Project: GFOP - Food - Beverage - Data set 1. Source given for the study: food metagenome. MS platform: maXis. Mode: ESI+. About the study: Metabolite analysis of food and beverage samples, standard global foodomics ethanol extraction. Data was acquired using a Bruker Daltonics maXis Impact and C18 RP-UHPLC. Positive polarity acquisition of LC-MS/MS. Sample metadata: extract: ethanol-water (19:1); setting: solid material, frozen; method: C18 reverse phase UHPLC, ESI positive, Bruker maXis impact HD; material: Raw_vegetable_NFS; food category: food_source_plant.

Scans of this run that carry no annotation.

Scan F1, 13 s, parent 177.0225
Vs, >60% at m/z 70.066.
S, 25-60% at m/z 130.097.
M, 5-25% at m/z 71.069,116.069,131.099,149.028,158.090,175.118.
W, <5% at m/z 84.958,112.086.

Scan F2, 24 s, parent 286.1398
Vs, >60% at m/z 152.056.
S, 25-60% at m/z 112.075,153.043.
M, 5-25% at m/z 70.067,136.012,140.070,201.055.
W, <5% at m/z 110.034,124.037,135.039,154.033,202.060.

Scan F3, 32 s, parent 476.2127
Vs, >60% at m/z 120.080,166.086.
M, 5-25% at m/z 121.084,131.050,149.060,167.090.
W, <5% at m/z 133.067,151.076.

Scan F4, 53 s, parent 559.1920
Vs, >60% at m/z 188.070.
S, 25-60% at m/z 205.097.
M, 5-25% at m/z 146.059,189.074.
W, <5% at m/z 159.092,206.098.

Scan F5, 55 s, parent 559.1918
Vs, >60% at m/z 188.070.
S, 25-60% at m/z 205.097.
M, 5-25% at m/z 146.060,189.074.
W, <5% at m/z 206.100.

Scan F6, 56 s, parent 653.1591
Vs, >60% at m/z 188.070,207.058.
S, 25-60% at m/z 130.065,205.096.
M, 5-25% at m/z 146.060,189.073,208.060.
W, <5% at m/z 131.070,174.038,206.101.

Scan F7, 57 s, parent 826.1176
Vs, >60% at m/z 622.029.
M, 5-25% at m/z 188.070,205.097,391.092,623.031.
W, <5% at m/z 189.074.

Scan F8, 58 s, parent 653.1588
Vs, >60% at m/z 188.070,207.058.
S, 25-60% at m/z 130.065,205.097.
M, 5-25% at m/z 131.067,146.060,189.074,206.101,208.060.
W, <5% at m/z 209.053.

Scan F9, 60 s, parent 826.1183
Vs, >60% at m/z 622.029.
S, 25-60% at m/z 188.070.
M, 5-25% at m/z 205.095,391.093,623.033.

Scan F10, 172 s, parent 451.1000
Vs, >60% at m/z 287.054.
M, 5-25% at m/z 237.026,288.058,361.021,379.033.
W, <5% at m/z 189.005,201.007,219.014,253.035,261.034,289.064,334.061,380.037,381.064.

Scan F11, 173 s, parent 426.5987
Vs, >60% at m/z 287.056.
S, 25-60% at m/z 379.031.
M, 5-25% at m/z 219.020,237.026,288.059,343.012,361.020,381.052.
W, <5% at m/z 177.006,238.031,380.035.

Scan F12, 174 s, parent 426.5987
Vs, >60% at m/z 287.055.
M, 5-25% at m/z 98.973,219.017,237.028,255.030,288.058,361.024,363.065,379.036.
W, <5% at m/z 97.028,146.995,161.018,201.009,380.036.

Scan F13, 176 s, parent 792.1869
Vs, >60% at m/z 347.095,633.141.
M, 5-25% at m/z 127.036,145.049,287.056,288.058,325.065,344.080,348.095,363.054,381.067,449.107,634.149,649.106.

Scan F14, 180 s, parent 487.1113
Vs, >60% at m/z 287.054.
S, 25-60% at m/z 379.034,403.034.
M, 5-25% at m/z 85.029,201.005,219.018,237.028,255.038,273.029,279.042,288.058,361.021,363.055,381.074.

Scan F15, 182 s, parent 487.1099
Vs, >60% at m/z 287.055.
S, 25-60% at m/z 237.026,288.058,361.022,379.035.
M, 5-25% at m/z 201.007,219.018,253.033,303.047,325.057,363.058,380.039,381.067,403.032.

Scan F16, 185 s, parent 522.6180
Vs, >60% at m/z 193.049.
S, 25-60% at m/z 287.054,361.023,379.033.
M, 5-25% at m/z 161.023,194.051,288.058,343.014,362.036,380.037,403.031,439.040,487.059,505.067.

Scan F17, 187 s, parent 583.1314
Vs, >60% at m/z 193.050.
S, 25-60% at m/z 287.054.
M, 5-25% at m/z 127.040,161.023,194.054,219.018,237.028,343.010,361.025,379.033,381.072,403.032,487.054,505.066.

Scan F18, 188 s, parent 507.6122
Vs, >60% at m/z 163.039.
S, 25-60% at m/z 287.056,361.022,379.034.
M, 5-25% at m/z 145.028,164.041,237.027,288.058,343.015,362.024,380.038,381.052,399.058,487.051.

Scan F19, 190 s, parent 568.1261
Vs, >60% at m/z 163.039.
M, 5-25% at m/z 164.042,237.027,287.055,361.025,363.060,379.034,380.037,381.069,403.035,487.051.
W, <5% at m/z 288.055,325.092,399.064.

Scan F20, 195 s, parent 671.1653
Vs, >60% at m/z 207.064.
S, 25-60% at m/z 287.055,623.031.
M, 5-25% at m/z 175.038,208.068,219.017,237.027,379.033,381.070,428.093,509.115,525.137,569.117,649.106.

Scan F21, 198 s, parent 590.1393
Vs, >60% at m/z 207.064.
M, 5-25% at m/z 175.038,208.067,219.017,237.028,261.029,287.054,361.022,362.027,363.058,379.032,381.069,403.034,487.054.

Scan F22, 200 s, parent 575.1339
Vs, >60% at m/z 177.054.
M, 5-25% at m/z 145.028,178.055,219.018,237.029,287.054,361.022,363.062,379.035,381.068,395.065,403.032,413.082,487.058.

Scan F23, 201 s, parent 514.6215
Vs, >60% at m/z 177.054.
S, 25-60% at m/z 287.054,361.021,379.032.
M, 5-25% at m/z 145.027,178.059,288.059,313.118,343.012,362.027,380.036,395.063,403.030,487.055.

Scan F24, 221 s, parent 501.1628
Vs, >60% at m/z 177.055.
S, 25-60% at m/z 145.076.
M, 5-25% at m/z 145.030,159.090,163.093,178.059,213.126,214.158,313.116,314.124,321.099.
W, <5% at m/z 85.027.

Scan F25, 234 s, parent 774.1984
Vs, >60% at m/z 207.065,287.054.
M, 5-25% at m/z 127.038,145.049,175.038,208.068,288.059,355.067,383.067,388.093,397.099,425.077,443.086,612.647.

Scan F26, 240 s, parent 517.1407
Vs, >60% at m/z 163.038.
M, 5-25% at m/z 135.044,145.029,164.042,193.049.
W, <5% at m/z 161.022.

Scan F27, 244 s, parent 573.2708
Vs, >60% at m/z 311.138,450.202.
S, 25-60% at m/z 309.123,310.130,312.143.
M, 5-25% at m/z 265.133,432.192,433.200,451.206,452.215,573.271.
W, <5% at m/z 266.139.

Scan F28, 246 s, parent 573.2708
Vs, >60% at m/z 311.139,450.203.
S, 25-60% at m/z 309.124,310.130.
M, 5-25% at m/z 265.132,312.143,432.198,451.205,452.214,573.275.
W, <5% at m/z 301.072,313.153.

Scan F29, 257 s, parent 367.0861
Vs, >60% at m/z 145.028,177.054.
S, 25-60% at m/z 219.017,237.029.
M, 5-25% at m/z 116.985,117.032,149.060,158.996,177.010,185.013,201.006,203.023,255.038,279.039.

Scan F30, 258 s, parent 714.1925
Vs, >60% at m/z 177.054,523.142.
M, 5-25% at m/z 145.028,178.058,195.064,321.095,339.108,524.144.
W, <5% at m/z 127.037,347.097,501.159,539.107.

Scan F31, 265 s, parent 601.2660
Vs, >60% at m/z 341.150.
M, 5-25% at m/z 309.123,310.130,311.137,342.153,431.184,432.192,478.197,479.198,480.212,481.221.
W, <5% at m/z 312.145,340.143,430.177.

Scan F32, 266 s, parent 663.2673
Vs, >60% at m/z 327.134.
S, 25-60% at m/z 315.132,328.138,353.113,496.208,622.026.
M, 5-25% at m/z 148.077,177.053,291.132,303.136,354.114,497.209,498.225,522.185.

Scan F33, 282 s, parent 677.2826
Vs, >60% at m/z 510.223.
S, 25-60% at m/z 177.054,327.133,341.149,511.226,536.204.
M, 5-25% at m/z 145.027,178.058,328.138,342.159,367.127,368.134,512.234,537.205.

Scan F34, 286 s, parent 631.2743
Vs, >60% at m/z 341.150.
M, 5-25% at m/z 342.151,431.185,508.208,509.215,510.222.
W, <5% at m/z 207.062,339.136,340.140,599.248.

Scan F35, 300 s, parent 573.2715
Vs, >60% at m/z 140.070,287.138.
S, 25-60% at m/z 148.076,432.193,433.202.
M, 5-25% at m/z 141.076,149.080,285.123,286.129,288.144,331.168,390.185,434.204,573.267.

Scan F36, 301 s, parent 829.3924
Vs, >60% at m/z 250.154.
S, 25-60% at m/z 829.391.
M, 5-25% at m/z 120.078,251.158,293.126,310.191,338.183,356.195,357.196,474.196,723.349,826.447.
W, <5% at m/z 312.201,827.450.

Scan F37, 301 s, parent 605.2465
Vs, >60% at m/z 279.038.
M, 5-25% at m/z 219.018,237.030,261.029,280.041,297.049,321.049,335.064,363.058,389.040,407.053,467.071,489.252.
W, <5% at m/z 161.132.

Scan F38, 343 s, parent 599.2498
Vs, >60% at m/z 431.182.
S, 25-60% at m/z 386.187,387.192,430.177,432.190,599.247.
M, 5-25% at m/z 251.123,265.134,369.186,372.172,388.192,412.162,416.167,417.162.

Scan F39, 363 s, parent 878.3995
Vs, >60% at m/z 308.126.
M, 5-25% at m/z 309.129,326.136.

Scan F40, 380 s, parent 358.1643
Vs, >60% at m/z 156.035.
S, 25-60% at m/z 131.002,149.012,167.021.
M, 5-25% at m/z 98.975,158.994,177.006,189.005,228.057,237.061,277.137,311.066,317.180,335.188.

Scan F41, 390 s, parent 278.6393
Vs, >60% at m/z 184.073.
S, 25-60% at m/z 104.108,125.000,131.002,180.958,216.979.
M, 5-25% at m/z 112.991,136.932,149.012,154.943,172.949,198.965,210.970,228.976.

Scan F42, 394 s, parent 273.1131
Vs, >60% at m/z 136.931,154.942,172.952,190.964.
S, 25-60% at m/z 228.979.
M, 5-25% at m/z 118.922,210.970,246.988.
W, <5% at m/z 109.102,149.015,174.954,192.959,194.958,208.972.

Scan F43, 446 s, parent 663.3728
Vs, >60% at m/z 663.374.
M, 5-25% at m/z 413.181,491.254,492.269,622.031.
W, <5% at m/z 229.141,307.225,414.183,469.278,519.404,661.385.

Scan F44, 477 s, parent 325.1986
Vs, >60% at m/z 186.221,325.196.
M, 5-25% at m/z 184.207,187.226.

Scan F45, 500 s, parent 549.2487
Vs, >60% at m/z 549.250.
S, 25-60% at m/z 521.251.
M, 5-25% at m/z 421.238,493.264,522.258,547.364.
W, <5% at m/z 184.077,449.236,461.200,492.220,523.262,546.482.

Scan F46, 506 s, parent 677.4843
Vs, >60% at m/z 677.484.
S, 25-60% at m/z 184.073.
M, 5-25% at m/z 577.520.
W, <5% at m/z 339.291,551.508,578.534,675.345,675.434.

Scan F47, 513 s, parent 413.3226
Vs, >60% at m/z 413.325.
M, 5-25% at m/z 339.224.
W, <5% at m/z 163.015,180.960,321.209,338.210,340.219,357.223.

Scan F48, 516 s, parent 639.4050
Vs, >60% at m/z 639.404.
S, 25-60% at m/z 581.360.
M, 5-25% at m/z 547.341,582.364.
W, <5% at m/z 339.219,475.268,495.400,504.345,533.322,548.340,583.373,621.385,637.386.

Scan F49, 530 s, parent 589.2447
Vs, >60% at m/z 533.255,589.246.
M, 5-25% at m/z 447.220,460.225,461.227,462.236,492.254,505.229,529.227,530.229,534.256,564.230,565.279.
W, <5% at m/z 565.237.

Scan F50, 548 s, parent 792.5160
Vs, >60% at m/z 184.073.
S, 25-60% at m/z 185.077,651.499.
M, 5-25% at m/z 186.077,317.248,373.274,652.502,788.606,789.612.
W, <5% at m/z 304.266,335.258,374.282,603.536,653.502.

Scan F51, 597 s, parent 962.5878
Vs, >60% at m/z 962.590.
M, 5-25% at m/z 681.347,683.366.
W, <5% at m/z 682.347,684.364,799.537.

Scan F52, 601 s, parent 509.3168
Vs, >60% at m/z 509.319.
M, 5-25% at m/z 189.001,507.327.
W, <5% at m/z 307.123.

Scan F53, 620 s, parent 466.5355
Vs, >60% at m/z 466.535.
W, <5% at m/z 242.285.

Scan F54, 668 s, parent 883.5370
Vs, >60% at m/z 593.277.
S, 25-60% at m/z 533.255,594.280,880.509,883.539.
M, 5-25% at m/z 534.257,592.270,595.288,865.529,866.533,867.533,879.501,881.513.
W, <5% at m/z 881.620.

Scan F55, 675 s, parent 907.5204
Vs, >60% at m/z 628.218,629.224,630.226.
S, 25-60% at m/z 569.204,570.210.
M, 5-25% at m/z 541.210,571.207,597.199,598.201,601.224,631.223,632.226,907.516.
W, <5% at m/z 886.552.

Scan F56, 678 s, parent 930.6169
Vs, >60% at m/z 930.619.
M, 5-25% at m/z 200.119,417.248,475.288,707.452.
W, <5% at m/z 533.329,577.530,603.534,649.413,650.426,823.558,861.478,881.558,928.143.

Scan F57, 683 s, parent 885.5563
Vs, >60% at m/z 593.276,867.542,885.554.
S, 25-60% at m/z 533.256,592.266,594.278,868.541.
M, 5-25% at m/z 534.256,595.286,869.545,881.522,882.532.
W, <5% at m/z 870.550,883.561.

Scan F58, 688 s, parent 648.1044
Vs, >60% at m/z 648.106.
M, 5-25% at m/z 380.246,632.086,645.480.

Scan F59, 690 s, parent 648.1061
Vs, >60% at m/z 648.103.
M, 5-25% at m/z 389.246,533.335.

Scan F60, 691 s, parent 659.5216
Vs, >60% at m/z 659.521.
M, 5-25% at m/z 657.503.
